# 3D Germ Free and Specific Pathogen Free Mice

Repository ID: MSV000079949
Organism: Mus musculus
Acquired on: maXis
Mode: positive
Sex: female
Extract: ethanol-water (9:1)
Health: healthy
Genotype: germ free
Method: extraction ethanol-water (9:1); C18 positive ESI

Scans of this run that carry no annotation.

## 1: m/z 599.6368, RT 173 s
136.065; 1000 | 152.059; 595 | 216.089; 419 | 112.057; 354 | 332.080; 269 | 214.125; 259 | 192.079; 238 | 227.111; 188 | 100.897; 176 | 225.091; 176 | 359.156; 176 | 358.120; 174 | 232.088; 171 | 95.044; 169 | 470.246; 169 | 126.078; 167 | 298.370; 162 | 316.147; 157 | 232.129; 148 | 369.132; 148 | 239.113; 146 | 490.209; 146 | 311.181; 144 | 586.254; 144 | 187.110; 141 | 461.160; 141 | 165.019; 139 | 187.076; 139 | 414.160; 139 | 459.195; 139 | 462.181; 139 | 161.073; 137 | 225.135; 134 | 398.065; 134 | 596.711; 134 | 81.038; 132

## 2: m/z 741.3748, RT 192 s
440.246; 1000 | 626.307; 710 | 325.189; 527 | 116.076; 452 | 512.273; 434 | 581.300; 427 | 511.291; 388 | 741.373; 381 | 608.301; 338 | 211.143; 315 | 302.132; 288 | 230.115; 276 | 120.082; 267 | 216.099; 249 | 558.258; 247 | 228.135; 244 | 231.097; 235 | 396.223; 228 | 326.182; 219 | 183.152; 217 | 213.084; 212 | 738.364; 210 | 356.215; 208 | 313.194; 205 | 247.106; 203 | 739.366; 201 | 169.100; 192 | 513.267; 187 | 609.294; 187 | 608.357; 185 | 173.097; 183 | 212.107; 183 | 362.728; 180 | 299.177; 178 | 537.252; 176 | 195.110; 169

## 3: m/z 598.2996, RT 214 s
215.142; 1000 | 229.157; 200 | 169.098; 185 | 371.226; 162 | 143.119; 148 | 216.144; 148 | 201.121; 142 | 231.104; 141 | 342.205; 137 | 397.205; 125 | 426.235; 125 | 173.131; 123 | 387.228; 123 | 595.273; 121 | 459.706; 118 | 372.185; 116 | 217.093; 114 | 210.106; 112 | 129.108; 111 | 212.099; 108 | 136.087; 105 | 185.165; 105 | 511.299; 105 | 560.735; 104 | 312.224; 103 | 344.190; 103 | 339.174; 101 | 491.782; 101 | 326.205; 100 | 116.074; 99 | 243.138; 99 | 582.774; 97 | 444.235; 96 | 535.283; 96 | 247.154; 95 | 412.681; 95

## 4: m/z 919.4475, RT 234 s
215.140; 1000 | 216.144; 1000 | 177.016; 986 | 357.176; 945 | 311.174; 932 | 59.931; 918 | 548.236; 904 | 837.288; 904 | 915.540; 904 | 452.129; 877 | 399.190; 849 | 739.622; 849 | 343.205; 835 | 697.330; 835 | 822.388; 835 | 336.849; 822 | 617.806; 822 | 786.114; 822 | 823.341; 822 | 143.089; 808 | 505.125; 808 | 382.172; 794 | 754.831; 794 | 372.223; 767 | 684.278; 767 | 814.251; 767 | 177.048; 753 | 605.252; 753 | 701.394; 753 | 629.339; 740 | 698.365; 740 | 804.439; 740 | 741.282; 726 | 489.214; 712 | 839.032; 712 | 629.427; 699

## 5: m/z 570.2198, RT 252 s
534.195; 1000 | 552.205; 471 | 516.187; 469 | 553.209; 343 | 554.243; 266 | 426.204; 231 | 355.258; 203 | 533.283; 178 | 308.208; 175 | 102.060; 173 | 220.062; 173 | 340.030; 173 | 554.207; 173 | 103.042; 170 | 422.216; 168 | 464.538; 168 | 550.210; 168 | 496.279; 165 | 160.017; 160 | 199.148; 160 | 515.562; 160 | 135.087; 158 | 291.145; 158 | 353.252; 158 | 478.253; 158 | 304.142; 155 | 256.139; 153 | 195.115; 150 | 251.179; 150 | 352.223; 150 | 407.162; 150 | 201.164; 148 | 223.147; 148 | 234.053; 148 | 291.861; 148 | 444.234; 148

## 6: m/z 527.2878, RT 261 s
480.277; 1000 | 126.025; 606 | 462.265; 468 | 502.262; 369 | 520.272; 366 | 337.257; 352 | 148.007; 343 | 478.261; 267 | 463.268; 226 | 450.265; 214 | 498.286; 194 | 484.247; 185 | 355.262; 176 | 479.262; 167 | 482.272; 159 | 481.277; 157 | 499.289; 156 | 208.074; 152 | 161.137; 148 | 265.193; 136 | 159.114; 134 | 356.266; 130 | 483.245; 126 | 496.267; 126 | 337.293; 122 | 320.249; 118 | 338.251; 118 | 395.249; 116 | 307.240; 115 | 215.148; 112 | 185.101; 107 | 480.360; 107 | 521.268; 106 | 397.248; 103 | 374.282; 99 | 464.262; 99

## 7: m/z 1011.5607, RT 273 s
496.275; 1000 | 498.285; 592 | 497.276; 497 | 480.276; 250 | 499.288; 143 | 464.275; 143 | 462.267; 138 | 885.530; 96 | 886.541; 94 | 481.277; 94 | 126.024; 93 | 460.245; 88 | 478.266; 86 | 500.291; 69 | 512.265; 62 | 463.284; 59 | 337.254; 55 | 451.282; 55 | 494.252; 52 | 517.306; 52 | 884.529; 52 | 516.301; 49 | 448.259; 48 | 479.266; 47 | 513.269; 46 | 662.834; 46 | 461.257; 45 | 173.134; 43 | 355.269; 43 | 520.260; 43 | 86.103; 40 | 462.364; 40 | 868.545; 40 | 313.123; 40 | 531.273; 40 | 888.554; 39

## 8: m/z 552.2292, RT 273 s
552.229; 1000 | 535.224; 187 | 86.105; 176 | 543.716; 142 | 409.232; 138 | 536.234; 133 | 126.027; 119 | 534.249; 109 | 534.214; 98 | 307.247; 90 | 273.084; 87 | 153.127; 85 | 258.103; 83 | 110.075; 81 | 147.118; 80 | 336.171; 79 | 525.242; 79 | 335.233; 78 | 413.460; 78 | 358.161; 77 | 466.219; 77 | 414.183; 76 | 239.011; 74 | 362.197; 74 | 479.785; 74 | 461.326; 73 | 196.119; 72 | 287.048; 72 | 516.212; 72 | 377.245; 71 | 379.290; 70 | 447.208; 70 | 482.754; 70 | 496.280; 70 | 251.188; 68 | 371.253; 68

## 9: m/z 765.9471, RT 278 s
462.266; 1000 | 480.277; 762 | 498.287; 744 | 516.297; 476 | 463.269; 314 | 499.291; 241 | 481.279; 212 | 464.277; 153 | 517.303; 121 | 500.290; 89 | 482.281; 84 | 465.285; 71 | 337.253; 68 | 518.299; 55 | 519.298; 36 | 338.251; 33 | 484.285; 28 | 501.292; 28 | 496.269; 25 | 466.258; 22

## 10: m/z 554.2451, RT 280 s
554.245; 1000 | 536.232; 92 | 537.235; 66 | 229.122; 52 | 208.062; 48 | 352.212; 47 | 519.224; 46 | 281.181; 46 | 518.232; 46 | 452.674; 44 | 342.789; 43 | 199.097; 40 | 324.158; 40 | 473.094; 40 | 186.125; 39 | 239.079; 39 | 546.148; 39 | 86.100; 39 | 177.162; 39 | 272.182; 39 | 313.144; 39 | 462.256; 39 | 504.183; 39 | 414.204; 38 | 538.227; 38 | 355.259; 37 | 539.261; 37 | 192.188; 36 | 294.198; 36 | 337.240; 35 | 376.184; 35 | 501.491; 35 | 133.103; 35 | 316.106; 35 | 429.263; 34 | 159.098; 33

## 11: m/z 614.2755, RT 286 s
462.269; 1000 | 572.222; 308 | 554.239; 300 | 463.267; 228 | 480.277; 208 | 208.065; 205 | 338.253; 198 | 570.209; 188 | 516.179; 184 | 573.213; 161 | 335.140; 134 | 552.194; 134 | 553.220; 134 | 337.251; 129 | 126.026; 127 | 365.227; 127 | 491.177; 125 | 574.211; 118 | 576.208; 118 | 227.143; 117 | 488.291; 117 | 518.222; 115 | 537.077; 112 | 598.347; 110 | 481.262; 108 | 175.085; 107 | 295.209; 107 | 154.973; 105 | 187.154; 105 | 204.016; 105 | 228.147; 103 | 342.186; 103 | 485.243; 103 | 169.060; 102 | 300.161; 102 | 498.282; 102

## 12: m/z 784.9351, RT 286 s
538.278; 1000 | 498.286; 594 | 462.265; 544 | 480.276; 475 | 516.294; 327 | 540.278; 187 | 481.278; 186 | 517.300; 184 | 463.273; 176 | 464.258; 173 | 499.286; 168 | 539.285; 153 | 337.256; 121 | 480.354; 91 | 539.216; 88 | 500.291; 86 | 413.258; 83 | 87.877; 77 | 541.181; 74 | 519.270; 73 | 461.967; 71 | 482.285; 69 | 486.207; 69 | 283.058; 68 | 126.031; 66 | 358.161; 66 | 367.182; 65 | 456.336; 65 | 183.095; 64 | 519.215; 64 | 536.248; 64 | 357.695; 63 | 526.766; 63 | 420.870; 61 | 458.355; 61 | 481.437; 60

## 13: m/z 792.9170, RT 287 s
462.269; 1000 | 480.273; 589 | 538.281; 507 | 516.300; 443 | 498.287; 441 | 533.318; 359 | 499.293; 321 | 463.271; 317 | 539.278; 211 | 555.254; 209 | 520.270; 184 | 517.296; 182 | 464.272; 163 | 500.305; 142 | 318.166; 136 | 471.337; 136 | 86.101; 132 | 488.300; 130 | 227.180; 129 | 465.273; 125 | 275.174; 115 | 554.323; 115 | 498.376; 113 | 111.045; 111 | 525.007; 111 | 131.883; 109 | 465.318; 109 | 534.327; 109 | 594.246; 109 | 185.136; 107 | 484.254; 107 | 500.272; 107 | 518.298; 107 | 551.280; 106 | 657.742; 106 | 204.090; 104

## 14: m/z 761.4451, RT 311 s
464.280; 1000 | 522.286; 917 | 465.285; 640 | 523.289; 309 | 462.287; 274 | 483.304; 260 | 500.316; 209 | 523.365; 207 | 482.293; 197 | 347.221; 193 | 505.279; 190 | 335.221; 181 | 484.570; 167 | 556.264; 158 | 457.459; 153 | 383.149; 151 | 484.308; 151 | 504.283; 151 | 201.120; 146 | 118.087; 141 | 303.148; 141 | 532.302; 141 | 538.260; 141 | 215.188; 139 | 331.179; 139 | 358.177; 139 | 475.256; 139 | 529.751; 139 | 589.136; 139 | 282.200; 137 | 351.270; 137 | 512.307; 137 | 392.666; 130 | 616.342; 130 | 472.681; 128 | 501.310; 128

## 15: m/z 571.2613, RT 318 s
571.260; 1000 | 475.341; 613 | 476.341; 264 | 457.336; 260 | 86.105; 200 | 520.305; 177 | 553.249; 177 | 133.066; 160 | 475.392; 160 | 351.175; 152 | 187.151; 150 | 227.176; 150 | 370.212; 146 | 458.336; 146 | 569.300; 143 | 389.312; 139 | 265.170; 137 | 516.311; 137 | 431.019; 135 | 87.048; 133 | 535.249; 129 | 330.170; 127 | 361.286; 125 | 127.041; 123 | 475.427; 123 | 159.112; 121 | 140.077; 119 | 178.097; 116 | 381.088; 116 | 279.138; 114 | 504.304; 114 | 262.107; 112 | 267.177; 112 | 322.014; 112 | 171.100; 110 | 326.258; 110

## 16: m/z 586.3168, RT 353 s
586.314; 1000 | 185.077; 152 | 119.048; 143 | 362.967; 143 | 97.108; 141 | 194.091; 138 | 104.054; 136 | 336.842; 136 | 355.166; 136 | 393.722; 136 | 273.972; 134 | 495.275; 134 | 584.303; 134 | 403.146; 130 | 110.127; 127 | 444.308; 125 | 539.272; 123 | 273.180; 121 | 363.205; 121 | 263.158; 118 | 379.151; 118 | 454.813; 118 | 184.075; 116 | 456.090; 116 | 307.176; 114 | 397.011; 114 | 269.180; 112 | 317.178; 112 | 328.194; 112 | 520.263; 112 | 251.119; 109 | 445.321; 109 | 479.285; 109 | 580.262; 109 | 397.209; 107 | 566.322; 107

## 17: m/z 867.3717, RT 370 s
453.167; 1000 | 454.170; 287 | 455.170; 172 | 437.197; 90 | 385.655; 49 | 438.199; 46 | 136.024; 43 | 280.869; 43 | 129.057; 40 | 573.073; 40 | 555.222; 39 | 344.880; 37 | 185.047; 34 | 666.295; 34 | 269.115; 34 | 335.257; 34 | 159.095; 33 | 454.032; 33 | 457.308; 33 | 185.166; 32 | 436.127; 32 | 454.270; 32 | 456.170; 32 | 581.403; 32 | 147.069; 32 | 557.172; 32 | 562.841; 32 | 169.096; 30 | 423.124; 30 | 378.215; 29 | 388.294; 29 | 142.940; 28 | 212.102; 28 | 452.992; 28 | 314.137; 28 | 416.214; 28

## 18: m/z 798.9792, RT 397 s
542.318; 1000 | 543.323; 513 | 544.334; 250 | 104.116; 193 | 542.415; 131 | 520.345; 122 | 567.327; 119 | 184.081; 113 | 173.051; 106 | 243.135; 106 | 539.318; 104 | 411.249; 102 | 478.302; 102 | 492.307; 99 | 516.773; 99 | 522.253; 99 | 566.351; 99 | 500.536; 97 | 568.349; 97 | 321.078; 95 | 426.751; 95 | 590.420; 95 | 484.338; 93 | 260.100; 91 | 474.264; 91 | 485.262; 91 | 539.832; 91 | 559.804; 91 | 570.308; 88 | 367.175; 84 | 647.450; 78 | 704.249; 78 | 427.297; 77 | 614.015; 77 | 338.230; 75 | 516.300; 75

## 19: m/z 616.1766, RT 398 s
616.178; 1000 | 557.165; 237 | 558.165; 184 | 614.179; 138 | 139.055; 127 | 104.114; 125 | 313.271; 122 | 331.305; 122 | 184.083; 120 | 236.138; 120 | 170.085; 113 | 335.206; 111 | 552.532; 111 | 106.114; 108 | 613.285; 106 | 151.149; 104 | 184.199; 104 | 335.137; 104 | 346.232; 104 | 549.308; 102 | 123.045; 101 | 254.152; 101 | 558.122; 101 | 379.287; 99 | 484.246; 99 | 277.213; 97 | 95.050; 95 | 347.220; 95 | 330.156; 94 | 363.289; 94 | 220.093; 92 | 301.140; 92 | 282.002; 90 | 401.165; 90 | 503.309; 90 | 521.887; 90

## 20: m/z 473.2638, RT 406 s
433.230; 1000 | 313.274; 395 | 195.006; 130 | 140.076; 94 | 415.220; 92 | 120.971; 82 | 449.200; 73 | 308.953; 71 | 353.260; 68 | 439.212; 65 | 467.212; 61 | 164.013; 58 | 382.976; 58 | 235.176; 57 | 147.085; 56 | 300.278; 56 | 145.999; 55 | 311.163; 55 | 338.262; 54 | 228.976; 53 | 285.100; 53 | 172.949; 52 | 210.971; 52 | 136.936; 51 | 298.740; 51 | 97.109; 50 | 127.113; 48 | 154.941; 48 | 451.254; 48 | 314.274; 47 | 195.034; 46 | 323.088; 46 | 466.983; 46 | 471.301; 46 | 414.167; 45 | 193.121; 44

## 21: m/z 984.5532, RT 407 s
476.276; 1000 | 531.266; 529 | 477.277; 333 | 532.268; 188 | 454.291; 122 | 497.335; 108 | 433.238; 89 | 496.342; 85 | 534.256; 85 | 458.261; 84 | 437.284; 83 | 518.323; 83 | 570.343; 78 | 434.239; 77 | 415.218; 60 | 312.325; 57 | 533.273; 56 | 374.201; 55 | 479.271; 54 | 519.314; 54 | 579.260; 52 | 551.158; 51 | 528.306; 50 | 411.243; 48 | 533.259; 47 | 561.218; 47 | 616.190; 47 | 478.275; 46 | 587.254; 46 | 967.474; 45 | 520.318; 44 | 293.210; 43 | 342.340; 43 | 864.378; 43 | 128.056; 42 | 176.992; 42

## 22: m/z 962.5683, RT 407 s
454.289; 1000 | 496.338; 941 | 455.293; 517 | 518.323; 503 | 184.076; 323 | 313.275; 243 | 436.280; 220 | 497.336; 211 | 104.113; 193 | 437.278; 182 | 475.782; 146 | 173.024; 133 | 517.603; 130 | 504.307; 126 | 519.311; 126 | 461.239; 119 | 518.403; 119 | 424.715; 117 | 355.221; 115 | 412.005; 115 | 518.440; 115 | 593.319; 112 | 520.336; 108 | 155.012; 106 | 315.293; 106 | 393.244; 106 | 617.212; 103 | 476.263; 101 | 493.783; 101 | 534.288; 101 | 438.287; 97 | 519.440; 94 | 478.331; 90 | 486.706; 90 | 346.830; 88 | 142.028; 85

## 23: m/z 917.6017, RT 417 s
480.309; 1000 | 438.299; 677 | 339.289; 366 | 481.306; 345 | 482.359; 272 | 439.302; 265 | 544.338; 256 | 340.292; 230 | 462.298; 161 | 463.299; 103 | 545.329; 96 | 142.028; 88 | 522.357; 87 | 419.255; 84 | 440.303; 74 | 443.222; 68 | 216.063; 65 | 482.321; 65 | 105.119; 60 | 275.337; 60 | 485.266; 60 | 198.063; 57 | 266.250; 57 | 266.285; 54 | 140.072; 50 | 464.305; 50 | 552.318; 50 | 364.258; 49 | 49.058; 49 | 310.295; 49 | 691.680; 49 | 878.463; 49 | 297.101; 48 | 483.364; 48 | 302.954; 47 | 308.293; 47

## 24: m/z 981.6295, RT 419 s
544.337; 1000 | 545.336; 580 | 104.111; 431 | 496.344; 224 | 522.358; 209 | 485.260; 205 | 544.423; 186 | 195.002; 155 | 203.101; 149 | 162.083; 147 | 486.264; 137 | 514.237; 126 | 127.111; 114 | 920.798; 112 | 519.316; 106 | 485.491; 104 | 502.316; 104 | 523.396; 104 | 480.426; 101 | 486.883; 101 | 504.339; 101 | 546.343; 101 | 496.417; 99 | 659.325; 95 | 892.500; 95 | 445.904; 93 | 949.140; 93 | 560.321; 87 | 574.912; 87 | 518.306; 85 | 726.138; 85 | 188.064; 83 | 444.252; 83 | 978.465; 83 | 873.209; 81 | 480.344; 79

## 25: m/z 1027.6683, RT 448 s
546.357; 1000 | 547.356; 487 | 104.111; 208 | 524.367; 175 | 548.359; 146 | 374.783; 118 | 525.378; 111 | 366.292; 104 | 553.566; 96 | 550.381; 95 | 507.377; 85 | 525.413; 82 | 301.244; 79 | 428.408; 75 | 504.363; 75 | 562.318; 73 | 294.261; 66 | 518.316; 66 | 526.377; 66 | 548.469; 64 | 550.973; 64 | 482.317; 63 | 437.865; 61 | 504.319; 61 | 524.202; 60 | 546.513; 60 | 488.284; 58 | 506.369; 58 | 543.417; 58 | 487.287; 57 | 512.274; 57 | 633.366; 56 | 508.367; 54 | 547.421; 51 | 923.545; 51 | 546.808; 47

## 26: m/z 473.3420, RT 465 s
473.347; 1000 | 193.135; 129 | 123.056; 118 | 181.953; 115 | 218.063; 109 | 231.097; 108 | 133.108; 102 | 93.074; 101 | 142.947; 101 | 247.250; 101 | 338.087; 95 | 184.081; 93 | 401.375; 93 | 213.093; 90 | 149.086; 88 | 329.116; 88 | 311.189; 86 | 357.222; 85 | 252.068; 81 | 230.119; 79 | 343.423; 79 | 186.087; 78 | 289.167; 78 | 339.269; 76 | 371.288; 74 | 431.395; 72 | 433.247; 72 | 371.982; 69 | 191.033; 67 | 282.289; 67 | 425.261; 65 | 471.237; 65 | 436.281; 62 | 207.117; 58 | 433.160; 56 | 453.237; 56

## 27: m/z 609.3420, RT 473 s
609.341; 1000 | 322.250; 94 | 335.260; 51 | 297.286; 45 | 343.799; 44 | 342.205; 43 | 333.243; 41 | 279.152; 40 | 311.256; 39 | 164.932; 36 | 159.053; 34 | 324.191; 34 | 209.076; 34 | 311.179; 34 | 192.989; 33 | 184.077; 33 | 297.252; 33 | 546.954; 33 | 208.066; 32 | 266.110; 32 | 339.185; 32 | 323.201; 31 | 336.223; 31 | 431.252; 31 | 381.214; 30 | 133.985; 29 | 228.137; 29 | 308.125; 29 | 308.163; 29 | 607.369; 29 | 165.088; 29 | 309.131; 29 | 317.101; 29 | 607.486; 29 | 191.083; 28 | 335.298; 28

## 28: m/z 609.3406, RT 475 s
609.338; 1000 | 184.075; 102 | 290.867; 52 | 264.191; 51 | 239.107; 49 | 294.131; 49 | 425.263; 45 | 220.099; 45 | 598.864; 45 | 146.085; 44 | 449.837; 44 | 307.186; 43 | 422.266; 43 | 177.135; 42 | 277.183; 42 | 322.265; 42 | 285.025; 42 | 323.111; 42 | 149.030; 41 | 97.064; 40 | 185.077; 40 | 425.085; 40 | 312.256; 39 | 537.833; 38 | 290.213; 38 | 291.227; 38 | 333.189; 38 | 568.254; 38 | 607.314; 38 | 343.245; 37 | 321.240; 36 | 429.210; 36 | 237.153; 35 | 328.226; 35 | 335.090; 35 | 138.056; 35

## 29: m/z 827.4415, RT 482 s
425.213; 1000 | 184.074; 729 | 426.215; 457 | 472.238; 339 | 471.238; 336 | 118.089; 243 | 165.083; 237 | 477.316; 228 | 90.928; 219 | 255.091; 216 | 473.268; 207 | 426.303; 204 | 143.064; 198 | 438.202; 198 | 477.227; 192 | 393.226; 186 | 192.090; 183 | 473.247; 183 | 154.889; 180 | 318.160; 180 | 689.642; 177 | 356.268; 174 | 437.320; 171 | 267.116; 168 | 337.080; 165 | 391.281; 165 | 493.238; 165 | 495.191; 165 | 150.139; 162 | 473.208; 162 | 377.271; 156 | 243.015; 153 | 347.135; 150 | 357.203; 150 | 237.107; 147 | 473.104; 147

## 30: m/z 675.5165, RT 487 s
321.240; 1000 | 377.265; 759 | 322.243; 319 | 378.270; 239 | 319.221; 115 | 321.282; 98 | 320.229; 86 | 224.015; 82 | 321.197; 76 | 111.047; 69 | 323.151; 69 | 376.184; 65 | 313.334; 64 | 480.007; 60 | 154.100; 57 | 337.247; 57 | 374.766; 57 | 499.232; 56 | 261.043; 55 | 333.120; 55 | 365.234; 54 | 373.236; 54 | 470.280; 54 | 166.095; 52 | 215.146; 52 | 323.249; 52 | 186.076; 51 | 192.048; 51 | 263.235; 51 | 397.232; 51 | 321.134; 50 | 133.091; 49 | 349.275; 49 | 173.794; 48 | 325.207; 48 | 347.258; 48

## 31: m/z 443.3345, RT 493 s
443.331; 1000 | 136.079; 222 | 165.056; 220 | 123.047; 176 | 91.070; 104 | 142.952; 102 | 123.118; 93 | 97.068; 91 | 439.712; 87 | 129.072; 81 | 322.689; 79 | 84.046; 75 | 269.137; 75 | 273.147; 75 | 369.960; 74 | 169.083; 73 | 436.263; 73 | 164.927; 71 | 247.100; 71 | 233.126; 70 | 147.050; 69 | 317.209; 69 | 327.121; 69 | 312.079; 68 | 179.111; 65 | 191.145; 65 | 203.758; 65 | 111.085; 64 | 389.344; 63 | 441.335; 63 | 90.861; 61 | 182.082; 60 | 289.218; 60 | 255.237; 59 | 213.165; 58 | 271.113; 58

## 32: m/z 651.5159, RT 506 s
321.241; 1000 | 351.249; 379 | 322.240; 342 | 373.207; 323 | 453.224; 222 | 305.246; 203 | 227.120; 201 | 373.275; 164 | 324.140; 155 | 369.206; 155 | 322.203; 152 | 418.268; 150 | 349.267; 148 | 301.216; 143 | 319.237; 134 | 271.114; 129 | 329.246; 129 | 333.207; 129 | 321.850; 127 | 350.651; 127 | 359.268; 127 | 142.956; 125 | 224.196; 125 | 425.220; 122 | 253.072; 120 | 427.235; 120 | 301.105; 118 | 306.250; 118 | 322.129; 118 | 355.184; 118 | 309.175; 115 | 322.882; 115 | 376.115; 115 | 387.237; 115 | 424.286; 115 | 444.272; 115

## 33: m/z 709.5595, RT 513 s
353.267; 1000 | 379.282; 712 | 351.253; 506 | 380.285; 204 | 354.270; 142 | 352.254; 92 | 219.175; 81 | 353.172; 58 | 349.276; 54 | 350.272; 46 | 355.269; 38 | 353.203; 36 | 350.219; 35 | 282.785; 35 | 138.185; 34 | 207.158; 33 | 121.108; 33 | 305.242; 31 | 351.193; 31 | 223.050; 31 | 140.072; 29 | 355.148; 29 | 265.255; 28 | 374.179; 28 | 376.783; 28 | 381.289; 28 | 235.128; 27 | 306.242; 27 | 354.115; 27 | 355.770; 27 | 356.261; 27 | 378.460; 27 | 340.421; 26 | 352.124; 26 | 184.073; 26 | 304.826; 26

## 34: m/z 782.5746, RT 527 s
184.076; 1000 | 782.570; 151 | 385.268; 86 | 146.980; 81 | 641.583; 71 | 357.060; 63 | 93.076; 62 | 459.284; 59 | 169.197; 58 | 156.180; 56 | 403.276; 55 | 135.087; 54 | 163.064; 53 | 219.825; 53 | 185.081; 52 | 446.089; 52 | 662.636; 52 | 204.147; 51 | 447.400; 51 | 111.859; 50 | 560.250; 50 | 309.169; 49 | 481.276; 49 | 104.111; 48 | 421.270; 48 | 462.250; 48 | 642.613; 48 | 780.669; 48 | 480.269; 47 | 125.002; 46 | 452.823; 46 | 527.159; 46 | 569.306; 46 | 642.573; 45 | 105.070; 44 | 277.193; 44

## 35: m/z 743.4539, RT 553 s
383.223; 1000 | 384.225; 215 | 184.074; 126 | 385.223; 82 | 386.215; 37 | 391.292; 36 | 313.908; 33 | 740.532; 33 | 354.211; 33 | 602.502; 33 | 218.016; 32 | 235.033; 29 | 364.278; 29 | 601.521; 26 | 284.877; 26 | 366.889; 26 | 418.162; 26 | 282.279; 25 | 406.184; 25 | 444.259; 25 | 280.083; 24 | 399.196; 24 | 208.892; 24 | 287.958; 24 | 211.211; 23 | 568.575; 23 | 435.330; 23 | 462.271; 23 | 577.531; 23 | 628.495; 23 | 632.069; 23 | 741.537; 23 | 515.232; 23 | 157.016; 22 | 353.218; 22 | 407.311; 22

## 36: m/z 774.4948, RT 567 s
184.076; 1000 | 502.264; 547 | 520.264; 239 | 148.007; 218 | 774.491; 197 | 275.074; 194 | 633.578; 178 | 504.249; 174 | 521.274; 155 | 538.278; 146 | 634.586; 141 | 403.334; 132 | 484.259; 129 | 95.087; 123 | 105.119; 123 | 403.154; 120 | 187.154; 118 | 463.270; 118 | 383.869; 114 | 504.376; 114 | 367.129; 113 | 303.141; 109 | 203.132; 107 | 520.326; 104 | 337.243; 102 | 130.170; 100 | 339.288; 99 | 461.288; 99 | 145.108; 97 | 320.251; 97 | 395.246; 97 | 460.260; 97 | 636.586; 95 | 135.087; 93 | 391.155; 93 | 150.010; 92

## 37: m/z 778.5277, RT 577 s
184.075; 1000 | 126.024; 938 | 480.277; 329 | 462.266; 301 | 597.486; 298 | 721.478; 206 | 159.120; 195 | 337.253; 166 | 146.989; 148 | 463.273; 140 | 208.062; 138 | 338.255; 127 | 339.287; 111 | 641.595; 104 | 776.549; 102 | 239.122; 100 | 258.145; 97 | 228.196; 96 | 113.137; 94 | 393.438; 94 | 450.005; 94 | 127.930; 93 | 227.138; 93 | 328.990; 93 | 286.840; 92 | 267.158; 90 | 164.012; 89 | 187.152; 89 | 242.203; 89 | 217.157; 87 | 505.528; 86 | 173.133; 83 | 538.406; 83 | 356.058; 82 | 374.270; 82 | 482.265; 82

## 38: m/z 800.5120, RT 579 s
184.074; 1000 | 502.260; 706 | 520.272; 668 | 148.004; 578 | 800.506; 341 | 538.284; 241 | 484.245; 235 | 480.275; 219 | 659.590; 186 | 503.261; 185 | 521.281; 185 | 463.269; 179 | 537.394; 169 | 356.270; 160 | 522.281; 141 | 784.535; 139 | 465.212; 137 | 197.082; 132 | 491.407; 126 | 539.285; 126 | 460.201; 124 | 107.087; 121 | 238.116; 121 | 476.778; 121 | 186.077; 119 | 285.008; 119 | 258.823; 117 | 351.206; 117 | 745.485; 117 | 223.153; 115 | 395.257; 113 | 419.268; 113 | 486.287; 113 | 283.082; 111 | 540.282; 111 | 675.484; 111

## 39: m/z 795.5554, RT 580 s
480.277; 1000 | 126.025; 958 | 462.267; 782 | 184.076; 497 | 197.082; 410 | 481.279; 378 | 651.534; 303 | 355.261; 265 | 520.281; 210 | 463.270; 200 | 537.393; 176 | 148.006; 172 | 337.250; 172 | 482.279; 164 | 151.117; 160 | 144.095; 146 | 227.108; 146 | 54.025; 141 | 184.127; 139 | 97.106; 137 | 356.264; 135 | 502.262; 135 | 793.313; 133 | 123.047; 131 | 251.797; 131 | 185.080; 127 | 271.193; 125 | 278.183; 125 | 502.342; 125 | 675.489; 125 | 333.026; 123 | 498.287; 123 | 538.404; 123 | 314.046; 121 | 319.256; 121 | 373.276; 121

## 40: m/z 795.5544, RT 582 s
480.277; 1000 | 197.082; 530 | 462.268; 497 | 481.279; 491 | 126.024; 399 | 520.269; 360 | 498.286; 317 | 184.074; 284 | 463.266; 268 | 502.261; 249 | 651.525; 243 | 653.548; 207 | 198.089; 190 | 464.273; 184 | 148.007; 170 | 537.385; 168 | 482.273; 161 | 107.029; 155 | 288.132; 147 | 187.149; 139 | 337.254; 139 | 339.258; 135 | 652.552; 131 | 119.090; 129 | 197.108; 129 | 227.186; 129 | 368.284; 127 | 438.407; 125 | 468.820; 125 | 251.169; 123 | 246.151; 121 | 257.152; 121 | 269.232; 121 | 284.753; 121 | 499.283; 121 | 229.240; 119
